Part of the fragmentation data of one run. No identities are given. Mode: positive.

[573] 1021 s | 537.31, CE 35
381.23 (21), 400.87 (3), 422.77 (4), 442.82 (9), 443.87 (4), 476.77 (7), 477.43 (39), 478.52 (2), 492.82 (3), 500.79 (2), 518.75 (28), 519.44 (100)

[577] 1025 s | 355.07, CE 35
260.91 (3), 266.97 (100), 284.91 (11), 318.91 (2), 336.85 (26), 337.91 (6), 339.07 (4), 354.78 (5)

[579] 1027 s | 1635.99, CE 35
1159.31 (21), 1521.10 (18), 1571.47 (15), 1591.15 (22), 1599.78 (40), 1613.10 (100), 1618.71 (17)

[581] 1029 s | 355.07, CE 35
260.92 (4), 267.05 (100), 268.92 (3), 284.88 (11), 291.86 (2), 336.24 (4), 336.92 (28), 337.90 (4), 339.05 (3)

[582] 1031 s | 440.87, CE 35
158.98 (21), 304.57 (10), 325.88 (13), 326.89 (8), 343.31 (3), 345.80 (5), 346.83 (19), 352.14 (3), 355.18 (5), 368.08 (3), 369.93 (2), 377.18 (3), 395.17 (5), 396.18 (7), 397.32 (5), 398.41 (3), 405.04 (9), 410.03 (7), 411.14 (4), 420.05 (4), 421.30 (9), 421.96 (70), 422.87 (100), 423.83 (12), 432.09 (2), 440.96 (6)

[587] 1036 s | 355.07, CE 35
260.95 (2), 267.10 (100), 284.81 (12), 336.88 (28), 338.07 (4), 339.03 (4)

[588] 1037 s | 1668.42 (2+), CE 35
1396.48 (25), 1606.48 (28), 1624.72 (30), 1644.97 (100)

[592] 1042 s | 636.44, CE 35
377.42 (2), 394.82 (4), 395.44 (9), 462.32 (5), 490.12 (2), 508.42 (100), 521.84 (9), 539.44 (2), 541.80 (8), 542.94 (5), 591.82 (2), 599.72 (5), 616.77 (2), 617.80 (23), 618.49 (15), 619.18 (6)

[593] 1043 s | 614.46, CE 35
197.21 (6), 226.95 (4), 337.37 (12), 355.36 (13), 373.38 (10), 440.13 (8), 440.83 (4), 450.34 (8), 451.35 (4), 468.44 (60), 477.99 (10), 486.32 (35), 499.91 (26), 501.06 (13), 517.52 (6), 518.81 (5), 519.84 (39), 520.91 (18), 528.10 (6), 537.45 (6), 554.05 (6), 559.55 (5), 568.05 (5), 569.94 (5), 572.28 (8), 576.35 (8), 577.38 (6), 577.99 (7), 578.78 (7), 593.80 (10), 595.78 (100), 596.61 (88), 597.48 (11), 604.49 (4), 605.41 (6), 614.56 (6)

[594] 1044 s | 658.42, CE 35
288.22 (4), 303.22 (11), 304.38 (5), 349.32 (9), 416.30 (35), 417.21 (4), 462.39 (64), 476.29 (7), 490.36 (5), 521.96 (15), 530.41 (11), 543.86 (33), 544.77 (9), 546.83 (4), 562.51 (7), 563.81 (21), 564.85 (25), 578.04 (5), 582.85 (6), 587.25 (5), 595.60 (7), 597.91 (5), 598.51 (20), 612.74 (4), 613.80 (8), 614.59 (9), 615.48 (7), 619.89 (5), 621.90 (17), 622.86 (5), 625.75 (5), 638.29 (48), 639.92 (100), 640.86 (40), 641.86 (8), 658.50 (5)

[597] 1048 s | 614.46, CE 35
197.11 (4), 320.27 (5), 337.31 (10), 338.36 (4), 355.27 (18), 373.31 (9), 423.37 (5), 440.35 (13), 450.34 (14), 468.37 (52), 477.78 (7), 478.94 (4), 486.36 (27), 499.54 (23), 500.31 (5), 501.05 (7), 516.50 (4), 517.80 (7), 518.77 (3), 519.82 (24), 520.79 (24), 536.87 (5), 554.44 (9), 557.39 (3), 559.94 (3), 569.18 (4), 570.25 (5), 571.27 (4), 572.54 (8), 576.16 (7), 577.87 (17), 583.77 (4), 594.05 (7), 595.72 (77), 596.55 (100), 605.12 (4)

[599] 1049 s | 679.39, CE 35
212.13 (4), 226.10 (14), 254.54 (4), 272.16 (7), 394.15 (8), 438.33 (5), 463.33 (8), 480.28 (7), 487.26 (7), 497.36 (22), 505.28 (7), 522.50 (5), 523.37 (11), 542.88 (19), 543.86 (9), 559.49 (7), 564.78 (27), 565.86 (10), 582.74 (5), 583.56 (9), 584.77 (15), 585.93 (20), 602.66 (5), 617.24 (6), 618.58 (4), 619.41 (21), 633.44 (8), 634.79 (6), 637.21 (5), 642.41 (5), 643.19 (23), 645.51 (18), 659.18 (21), 660.63 (47), 661.38 (72), 662.38 (100)

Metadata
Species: Homo sapiens
Mass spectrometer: Thermo LTQ XL
Run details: fraction: gel slice 8; material: sweat; treatment: exercise on treadmill; method: gel loaded with 175ug_Peptide; chromatography: Reversed phase; Easy-Spray PepMap 50µm x 150µm, 100Å, 2µm
Dataset: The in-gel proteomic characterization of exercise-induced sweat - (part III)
